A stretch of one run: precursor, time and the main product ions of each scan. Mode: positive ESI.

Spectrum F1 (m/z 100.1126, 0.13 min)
<pre>
'55.0553' '100'
'83.0837' '74'
'100.1089' '70'
</pre>

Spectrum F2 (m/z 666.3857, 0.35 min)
<pre>
'649.2462' '100'
'648.2393' '89'
'530.2112' '69'
'588.2154' '52'
'299.1367' '52'
'630.2224' '42'
'316.1364' '39'
'444.1477' '38'
'315.1363' '36'
'512.2000' '25'
'333.1081' '22'
'315.0981' '21'
'316.0999' '21'
'608.1320' '20'
'649.3671' '19'
'429.1658' '19'
'443.1451' '17'
'583.2561' '17'
</pre>

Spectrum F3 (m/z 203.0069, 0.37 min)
<pre>
'203.0073' '100'
'120.9660' '43'
</pre>

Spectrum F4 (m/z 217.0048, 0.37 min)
<pre>
'135.0033' '100'
'217.0056' '13'
</pre>

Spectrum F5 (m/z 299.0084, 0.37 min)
<pre>
'135.0030' '100'
'299.0092' '50'
'217.0072' '6'
'217.0825' '5'
</pre>

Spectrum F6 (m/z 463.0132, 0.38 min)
<pre>
'299.0088' '100'
'135.0029' '56'
'463.0112' '48'
'235.1431' '12'
'380.2084' '11'
'152.0708' '8'
'217.0043' '6'
'406.2172' '6'
'178.0851' '6'
</pre>

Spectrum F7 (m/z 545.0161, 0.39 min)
<pre>
'299.0070' '100'
'545.0171' '81'
'135.0027' '42'
'463.0104' '37'
'268.9978' '9'
'381.0070' '9'
'186.9953' '7'
'217.0030' '6'
</pre>

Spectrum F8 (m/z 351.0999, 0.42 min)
<pre>
'268.9980' '100'
'351.1017' '71'
'186.9945' '59'
'269.1347' '37'
'104.9934' '30'
'268.1564' '6'
</pre>

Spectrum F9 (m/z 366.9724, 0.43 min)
<pre>
'284.9719' '100'
'366.9736' '61'
'202.9687' '52'
'285.1069' '42'
'269.1370' '35'
'284.2028' '20'
'186.9922' '15'
'268.9932' '14'
'307.0902' '13'
'307.0407' '12'
'349.2601' '11'
'285.1536' '9'
'120.9682' '8'
'335.1243' '8'
'254.1491' '8'
'279.0401' '7'
'325.1730' '7'
'104.9941' '6'
</pre>

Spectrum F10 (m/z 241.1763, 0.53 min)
<pre>
'241.1765' '100'
'98.9757' '89'
'140.0025' '55'
'180.9769' '46'
'223.1711' '24'
'223.0960' '16'
'158.9969' '15'
'127.0887' '13'
'149.0240' '12'
'181.0358' '11'
'165.0820' '9'
'129.1091' '9'
'209.0666' '9'
'159.0331' '9'
'181.0832' '8'
'109.0951' '7'
'199.1200' '6'
'81.0721' '5'
</pre>

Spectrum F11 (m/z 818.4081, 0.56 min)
<pre>
'415.2122' '100'
'432.2391' '49'
'387.1816' '28'
'818.4113' '26'
'404.2082' '16'
'119.0861' '11'
'281.1380' '6'
</pre>

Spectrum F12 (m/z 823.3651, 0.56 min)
<pre>
'437.1943' '100'
'823.3676' '27'
'409.1631' '26'
</pre>

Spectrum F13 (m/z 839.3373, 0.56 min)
<pre>
'453.1680' '100'
'425.1371' '29'
'839.3371' '26'
'437.1938' '11'
</pre>

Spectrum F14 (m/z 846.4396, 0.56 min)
<pre>
'415.2114' '100'
'432.2380' '57'
'846.4404' '18'
'281.1396' '16'
'119.0862' '15'
'135.0811' '8'
'397.2023' '6'
'295.1190' '6'
</pre>

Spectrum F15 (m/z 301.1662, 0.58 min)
<pre>
'180.9779' '100'
'245.0013' '73'
'255.1130' '51'
'256.1085' '49'
'241.0314' '43'
'147.0228' '37'
'214.1566' '35'
'113.0573' '30'
'132.9368' '27'
'241.0015' '17'
'228.0983' '17'
'91.0629' '16'
'127.0899' '15'
'284.1678' '15'
'284.2607' '15'
'245.0610' '14'
'284.1215' '11'
'284.1882' '11'
</pre>

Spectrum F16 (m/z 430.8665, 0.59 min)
<pre>
'133.0644' '100'
'297.1333' '94'
'279.1187' '28'
'414.1965' '21'
'413.1855' '9'
'129.0532' '8'
'119.0866' '8'
'415.1957' '8'
'105.0715' '6'
'120.0883' '4'
</pre>

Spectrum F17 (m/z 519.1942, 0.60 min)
<pre>
'437.1921' '100'
'519.1953' '24'
'478.1353' '20'
</pre>

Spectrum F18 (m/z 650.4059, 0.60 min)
<pre>
'650.4051' '100'
'219.1730' '52'
'415.2051' '19'
'437.1937' '11'
'432.2383' '10'
'236.1359' '6'
'119.0858' '5'
'438.1879' '3'
'236.1582' '3'
</pre>

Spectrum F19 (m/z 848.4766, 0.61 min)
<pre>
'416.2143' '100'
'415.2106' '74'
'417.2177' '71'
'433.2413' '47'
'432.2370' '35'
'434.2436' '34'
'119.0858' '16'
'120.0889' '7'
'281.1376' '7'
'282.1414' '6'
'135.0803' '5'
</pre>

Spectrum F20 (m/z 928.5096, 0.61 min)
<pre>
'514.3146' '100'
'514.1800' '12'
'513.1784' '10'
'415.2102' '5'
</pre>

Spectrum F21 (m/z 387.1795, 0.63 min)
<pre>
'331.1300' '100'
'105.0701' '71'
'175.0149' '35'
'121.0653' '14'
'275.0653' '10'
'267.1216' '7'
'231.0779' '5'
</pre>

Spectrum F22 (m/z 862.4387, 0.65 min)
<pre>
'415.2091' '100'
'432.2383' '43'
'862.4285' '29'
'431.2062' '21'
'297.1323' '15'
'448.2310' '13'
'119.0852' '9'
'281.1395' '5'
</pre>

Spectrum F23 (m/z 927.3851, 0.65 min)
<pre>
'513.1783' '100'
'927.3809' '46'
'867.3566' '21'
'453.1563' '6'
</pre>

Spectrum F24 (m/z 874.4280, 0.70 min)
<pre>
'460.2675' '100'
'415.2107' '37'
'443.2044' '19'
'874.4367' '12'
'432.2354' '6'
'119.0856' '6'
</pre>

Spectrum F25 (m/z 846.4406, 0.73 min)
<pre>
'415.2102' '100'
'432.2368' '34'
'846.4378' '12'
'281.1390' '11'
'119.0862' '11'
'135.0811' '5'
</pre>

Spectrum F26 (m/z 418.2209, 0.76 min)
<pre>
'418.2205' '100'
'119.0853' '42'
'120.0889' '38'
'121.0927' '11'
'135.0802' '6'
'136.0845' '5'
'133.0647' '5'
'249.1125' '3'
'137.0854' '3'
'267.1203' '3'
'283.1443' '2'
'122.0966' '2'
'284.1440' '2'
'107.0858' '2'
'400.2071' '2'
</pre>

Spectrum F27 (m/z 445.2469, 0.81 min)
<pre>
'445.2452' '100'
'59.0633' '18'
'400.2180' '5'
'399.3168' '2'
'392.3280' '2'
'344.1342' '2'
'410.3136' '2'
'253.2035' '2'
'428.3078' '1'
'427.3015' '1'
'119.0868' '1'
'271.2019' '1'
'237.1187' '1'
'428.3473' '1'
'120.0883' '1'
'364.3245' '1'
</pre>

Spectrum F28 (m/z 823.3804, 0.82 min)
<pre>
'437.1922' '100'
'823.3757' '66'
'409.1721' '34'
'438.1956' '10'
'408.1839' '6'
'439.1934' '5'
'407.1831' '4'
</pre>

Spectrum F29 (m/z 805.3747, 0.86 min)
<pre>
'437.1936' '100'
'805.3732' '28'
'391.1872' '25'
'421.2164' '6'
</pre>

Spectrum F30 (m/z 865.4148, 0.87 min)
<pre>
'451.2074' '100'
'437.1936' '44'
'865.4132' '42'
'453.1638' '5'
</pre>

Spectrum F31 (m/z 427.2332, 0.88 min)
<pre>
'427.2354' '100'
'410.3219' '23'
'59.0629' '22'
'119.0853' '15'
'363.3278' '10'
'296.1869' '9'
'284.1789' '9'
'100.1098' '7'
'392.2940' '6'
'391.3216' '4'
'283.1703' '4'
'101.1182' '3'
'221.1462' '3'
'345.2442' '3'
'346.2822' '3'
'391.3463' '2'
'344.9637' '2'
'283.1917' '2'
</pre>

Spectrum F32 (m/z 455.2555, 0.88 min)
<pre>
'455.2550' '100'
'59.0643' '16'
'438.2346' '9'
'119.0853' '5'
'120.0893' '3'
'420.3228' '1'
'304.1631' '1'
'402.3172' '1'
'239.1454' '1'
'438.3360' '1'
'453.7351' '1'
'269.1364' '1'
'356.2199' '1'
'240.1441' '1'
</pre>

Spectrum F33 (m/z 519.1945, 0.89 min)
<pre>
'437.1923' '100'
'519.1996' '20'
'459.1770' '19'
'502.2881' '16'
'416.2133' '13'
'184.0745' '8'
'119.0871' '5'
'502.2264' '4'
'123.0927' '4'
</pre>

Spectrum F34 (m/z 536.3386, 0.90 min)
<pre>
'536.3356' '100'
'100.1122' '13'
'501.3933' '12'
'437.3727' '4'
'437.2302' '3'
'519.2260' '3'
'449.1474' '3'
'223.1702' '2'
'119.0847' '2'
'465.3783' '2'
'483.3878' '2'
'281.0541' '2'
'277.2151' '2'
'519.4039' '2'
'399.1842' '1'
'451.1526' '1'
'405.3013' '1'
'476.2965' '1'
</pre>

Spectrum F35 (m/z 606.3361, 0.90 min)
<pre>
'606.3278' '100'
'451.1625' '30'
'550.2685' '12'
'100.1135' '5'
'395.1018' '4'
'102.1286' '4'
'331.1312' '2'
'387.1894' '2'
'437.1882' '2'
'377.0996' '1'
'192.1380' '1'
</pre>

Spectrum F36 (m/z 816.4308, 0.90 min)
<pre>
'415.2112' '100'
'251.1279' '67'
'385.2013' '55'
'402.2289' '46'
'816.4302' '39'
'432.2401' '33'
'133.0668' '18'
'119.0849' '16'
'439.2466' '13'
'420.2015' '8'
'474.2884' '7'
'281.1386' '7'
'457.2719' '6'
'263.1246' '5'
'261.1130' '5'
</pre>

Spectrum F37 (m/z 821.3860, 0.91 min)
<pre>
'437.1931' '100'
'407.1830' '93'
'821.3830' '48'
</pre>

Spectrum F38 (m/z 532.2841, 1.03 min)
<pre>
'532.2812' '100'
'100.1121' '11'
'515.3600' '8'
'433.1789' '8'
'119.0845' '4'
'479.3607' '3'
'497.3547' '3'
'459.2368' '2'
'321.2357' '2'
'515.2982' '2'
'88.1146' '1'
'515.2443' '1'
'83.0878' '1'
'403.2136' '1'
'497.3742' '1'
'487.3960' '1'
'476.2647' '1'
'74.0993' '1'
</pre>

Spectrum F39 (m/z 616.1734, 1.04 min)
<pre>
'616.1758' '100'
'557.1613' '11'
'599.4397' '4'
'459.2834' '3'
'133.0861' '1'
'177.1116' '1'
'498.1606' '1'
'556.2745' '1'
'553.3489' '1'
'599.2442' '1'
'274.2689' '1'
'89.0600' '1'
'543.1379' '1'
</pre>

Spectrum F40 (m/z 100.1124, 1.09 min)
<pre>
'55.0574' '100'
'83.0872' '76'
'100.1138' '75'
'53.0421' '5'
</pre>

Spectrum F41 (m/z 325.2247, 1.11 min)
<pre>
'325.2260' '100'
'59.0629' '60'
'88.1142' '18'
'265.1497' '16'
'208.1726' '14'
'180.1709' '12'
'307.2819' '10'
'280.1646' '10'
'283.1705' '8'
'150.0283' '8'
'308.2577' '7'
'283.1874' '6'
'224.0589' '5'
'149.0211' '4'
'196.1373' '4'
'238.1616' '3'
'307.2126' '3'
'98.9835' '3'
</pre>

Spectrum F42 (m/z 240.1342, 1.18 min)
<pre>
'240.1337' '100'
'127.0852' '52'
'85.0415' '18'
'155.1132' '9'
'180.9755' '7'
'198.1216' '6'
'223.1166' '5'
'84.0822' '4'
'156.0750' '4'
'195.1259' '4'
'198.0835' '3'
'158.1518' '3'
'171.0843' '3'
'115.0157' '3'
'198.0940' '3'
'156.0555' '3'
'198.1499' '3'
'155.0791' '3'
</pre>

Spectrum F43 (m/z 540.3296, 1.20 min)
<pre>
'540.3220' '100'
'482.3233' '63'
'487.3727' '23'
'522.4110' '17'
'505.3894' '17'
'100.1124' '17'
'184.0764' '16'
'327.2061' '15'
'479.1887' '13'
'441.2198' '11'
'479.1711' '7'
'464.3058' '6'
'523.3937' '6'
'522.4292' '6'
'505.4465' '6'
'481.2278' '6'
'505.4150' '5'
'119.0894' '4'
</pre>

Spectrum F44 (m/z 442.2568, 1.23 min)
<pre>
'397.2023' '100'
'442.2603' '66'
'263.1277' '25'
'119.0875' '14'
'100.1152' '13'
'133.0648' '6'
'425.3163' '6'
'425.3440' '6'
'135.0802' '5'
</pre>

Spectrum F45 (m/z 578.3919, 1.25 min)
<pre>
'520.3389' '100'
'578.3901' '19'
'184.0733' '14'
'502.3268' '5'
</pre>

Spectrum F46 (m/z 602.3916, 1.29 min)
<pre>
'544.3372' '100'
'602.3902' '14'
'184.0723' '10'
'526.3267' '6'
</pre>

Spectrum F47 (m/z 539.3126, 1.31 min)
<pre>
'539.3135' '100'
'521.4167' '36'
'502.3278' '13'
'503.4078' '13'
'504.4103' '13'
'455.1895' '8'
'522.4225' '7'
'485.3964' '6'
'104.1073' '5'
'319.1926' '4'
'509.7847' '4'
'486.3926' '4'
'379.2889' '4'
'504.3823' '3'
'371.2933' '3'
'86.0988' '3'
'468.3929' '3'
'467.3854' '3'
</pre>

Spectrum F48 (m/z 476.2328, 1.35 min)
<pre>
'431.1732' '100'
'435.1182' '50'
'476.2320' '46'
'419.0899' '17'
'459.2813' '6'
'375.1141' '5'
'223.0504' '5'
</pre>

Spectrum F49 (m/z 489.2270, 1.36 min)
<pre>
'489.2267' '100'
'59.0637' '22'
'472.2727' '4'
'416.2184' '4'
'431.1716' '2'
'119.0853' '2'
'250.1202' '2'
'249.1136' '2'
'133.0665' '2'
'413.1904' '1'
'232.1036' '1'
'120.0916' '1'
'249.1037' '1'
'100.1131' '1'
'472.3879' '1'
'471.3332' '1'
</pre>

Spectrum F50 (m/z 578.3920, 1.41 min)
<pre>
'520.3372' '100'
'578.3906' '23'
'451.1620' '12'
'561.2719' '12'
'184.0737' '10'
'518.3277' '9'
'502.3261' '5'
</pre>

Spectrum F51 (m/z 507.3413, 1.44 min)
<pre>
'490.2269' '100'
'366.2740' '75'
'447.1649' '33'
'496.3431' '33'
'425.1427' '31'
'370.1693' '23'
'105.0682' '21'
'327.1862' '21'
'365.2662' '21'
'489.3350' '19'
'250.1163' '18'
'391.1070' '18'
'387.1989' '17'
'384.1457' '15'
'471.3590' '15'
'267.1573' '14'
'184.0727' '13'
'294.1083' '12'
</pre>

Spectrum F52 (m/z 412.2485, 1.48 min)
<pre>
'412.2467' '100'
'100.1126' '94'
'377.3061' '14'
'359.2993' '11'
'268.1465' '11'
'265.0510' '8'
'325.2879' '8'
'251.1899' '7'
'83.0870' '5'
'395.3150' '5'
'395.2911' '5'
'395.3442' '5'
'157.1074' '4'
'88.1121' '4'
'150.0957' '4'
'149.0948' '4'
'313.1450' '4'
'102.1289' '4'
</pre>

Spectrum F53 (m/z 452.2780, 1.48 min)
<pre>
'100.1125' '100'
'452.2792' '84'
'389.3405' '15'
'435.3560' '12'
'417.3364' '10'
'279.2327' '8'
'239.1490' '6'
'157.0989' '6'
'353.3230' '5'
'399.3268' '5'
</pre>

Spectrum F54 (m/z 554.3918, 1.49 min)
<pre>
'496.3386' '100'
'184.0730' '19'
'554.3919' '14'
'478.3282' '8'
</pre>

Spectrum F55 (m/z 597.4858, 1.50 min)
<pre>
'496.3377' '100'
'498.3449' '38'
'497.3409' '21'
'184.0737' '16'
'478.3220' '9'
'535.2850' '7'
'59.0626' '6'
</pre>

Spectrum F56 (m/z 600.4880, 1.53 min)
<pre>
'415.2534' '100'
'133.0864' '25'
'583.4417' '15'
'177.1116' '15'
'89.0611' '11'
'518.3203' '8'
'371.2280' '5'
'221.1390' '5'
'327.2013' '4'
</pre>

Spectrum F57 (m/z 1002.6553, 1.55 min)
<pre>
'1002.6540' '100'
'991.6690' '11'
'518.3175' '7'
'496.3419' '6'
'534.2939' '3'
'992.6741' '2'
'999.6092' '1'
'942.4882' '1'
'184.0732' '1'
'999.4597' '1'
'104.1075' '1'
'497.3390' '1'
'755.0007' '1'
</pre>

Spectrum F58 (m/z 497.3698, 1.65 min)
<pre>
'184.0739' '100'
'479.3324' '60'
'185.0768' '35'
'104.1083' '24'
'105.1115' '7'
'125.0005' '7'
'314.2776' '7'
'86.0984' '5'
</pre>

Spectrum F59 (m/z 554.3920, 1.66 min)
<pre>
'496.3396' '100'
'554.3919' '14'
'184.0738' '12'
'478.3284' '7'
</pre>

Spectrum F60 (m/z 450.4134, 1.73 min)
<pre>
'450.4124' '100'
'88.1139' '67'
'433.1562' '54'
'433.2500' '11'
'100.1123' '9'
'404.3602' '5'
'109.0995' '4'
'415.3182' '4'
'244.9974' '4'
'377.0907' '4'
'433.3330' '3'
'415.3421' '3'
'147.1144' '3'
'59.0631' '3'
</pre>

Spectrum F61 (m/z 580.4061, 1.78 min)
<pre>
'522.3546' '100'
'580.4056' '17'
'184.0734' '11'
'504.3428' '6'
</pre>

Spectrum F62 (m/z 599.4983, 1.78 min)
<pre>
'319.1947' '100'
'59.0632' '81'
'500.3213' '28'
'385.2861' '18'
'526.2947' '16'
'582.3412' '16'
'100.1127' '15'
'512.3533' '12'
'470.2284' '10'
'321.2177' '8'
'499.3084' '8'
'364.1705' '8'
'423.3731' '7'
'219.1755' '7'
'522.3689' '6'
'184.0730' '6'
'482.3317' '6'
'364.1880' '5'
</pre>

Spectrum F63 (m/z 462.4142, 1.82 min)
<pre>
'462.4150' '100'
'100.1129' '29'
'445.2237' '6'
'402.2032' '5'
'445.1204' '5'
'445.2440' '5'
'281.1789' '4'
'239.0607' '3'
'342.2003' '3'
'445.3358' '3'
'363.3081' '3'
'341.0130' '3'
'83.0883' '2'
'282.1771' '2'
'402.2258' '2'
'379.2083' '2'
'195.1276' '1'
'427.2820' '1'
</pre>

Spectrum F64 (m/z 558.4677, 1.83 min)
<pre>
'281.2467' '100'
'317.2697' '63'
'523.4305' '57'
'558.4658' '54'
'541.4485' '50'
'505.4308' '24'
'299.2584' '24'
'263.2386' '19'
'417.2988' '19'
'207.1762' '9'
'225.1839' '9'
'245.2245' '9'
'127.1124' '8'
'189.1642' '7'
'540.4460' '5'
'97.1016' '4'
'133.1000' '4'
'345.2793' '4'
</pre>

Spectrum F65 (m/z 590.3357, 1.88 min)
<pre>
'435.1688' '100'
'590.3304' '96'
'229.0025' '23'
'491.2311' '21'
'100.1129' '6'
'183.0398' '6'
'379.1037' '6'
'532.3371' '5'
</pre>

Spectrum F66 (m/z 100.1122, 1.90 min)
<pre>
'55.0583' '100'
'83.0880' '76'
'100.1147' '65'
'53.0409' '5'
</pre>

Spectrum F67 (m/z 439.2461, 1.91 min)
<pre>
'319.1945' '100'
'439.2496' '67'
'379.2140' '17'
'135.0813' '7'
'133.0636' '5'
'207.0995' '5'
'263.1323' '5'
</pre>

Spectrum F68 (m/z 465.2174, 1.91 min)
<pre>
'235.1496' '100'
'331.1457' '75'
'448.3477' '46'
'259.0131' '43'
'220.1218' '33'
'237.1624' '30'
'213.0513' '30'
'433.1558' '18'
'223.1484' '17'
'448.2362' '17'
'313.1369' '13'
'299.1093' '12'
'377.0953' '10'
'195.0426' '10'
'119.0848' '9'
'409.1139' '9'
'206.1581' '9'
'147.0277' '9'
</pre>

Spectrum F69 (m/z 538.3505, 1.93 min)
<pre>
'480.3434' '100'
'503.4059' '86'
'521.4199' '69'
'538.3498' '61'
'439.2501' '24'
'465.1800' '24'
'485.4034' '23'
'259.0099' '17'
'100.1121' '16'
'478.1855' '15'
'521.2421' '12'
'371.2907' '11'
'467.3815' '10'
'435.2307' '9'
'407.3298' '8'
'485.3844' '8'
'521.1418' '7'
'327.2057' '6'
</pre>

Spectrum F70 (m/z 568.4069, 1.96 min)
<pre>
'510.3539' '100'
'568.4073' '13'
'184.0732' '12'
'492.3416' '8'
</pre>

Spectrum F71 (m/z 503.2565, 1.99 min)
<pre>
'503.2534' '100'
'447.1945' '38'
'313.1188' '27'
'369.1765' '6'
'283.1088' '6'
'171.1190' '5'
'227.0478' '4'
'175.0163' '4'
'257.0536' '3'
'133.0678' '3'
'119.0844' '2'
'435.1742' '2'
'229.0042' '2'
'467.3773' '2'
'156.0932' '2'
</pre>

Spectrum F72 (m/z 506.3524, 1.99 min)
<pre>
'377.0924' '100'
'433.1549' '97'
'489.2173' '94'
'321.0301' '37'
'506.3592' '11'
'335.1769' '9'
'147.0205' '9'
'279.1152' '4'
</pre>

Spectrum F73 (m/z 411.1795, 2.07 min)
<pre>
'411.1801' '100'
'133.0645' '55'
'296.1804' '15'
'304.6957' '13'
'133.0782' '10'
'243.0923' '8'
'177.1102' '7'
'310.1705' '5'
'59.0656' '5'
'394.2535' '4'
'350.9778' '4'
'159.1208' '4'
'89.0623' '3'
'221.1406' '3'
'369.1326' '3'
'105.0703' '2'
</pre>

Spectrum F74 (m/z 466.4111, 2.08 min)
<pre>
'466.4065' '100'
'431.3503' '27'
'403.3563' '25'
'449.3631' '23'
'413.3409' '21'
'239.1502' '11'
'279.2321' '9'
'389.3415' '3'
'421.3516' '2'
'385.3488' '2'
'395.3296' '2'
'255.2304' '2'
'421.3680' '1'
'430.3369' '1'
'201.1647' '1'
'177.1120' '1'
'315.2316' '1'
'319.2544' '1'
</pre>

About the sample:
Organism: Homo sapiens
Treatment: rest
Method: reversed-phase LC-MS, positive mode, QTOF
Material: plasma
Clinical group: healthy control
Project: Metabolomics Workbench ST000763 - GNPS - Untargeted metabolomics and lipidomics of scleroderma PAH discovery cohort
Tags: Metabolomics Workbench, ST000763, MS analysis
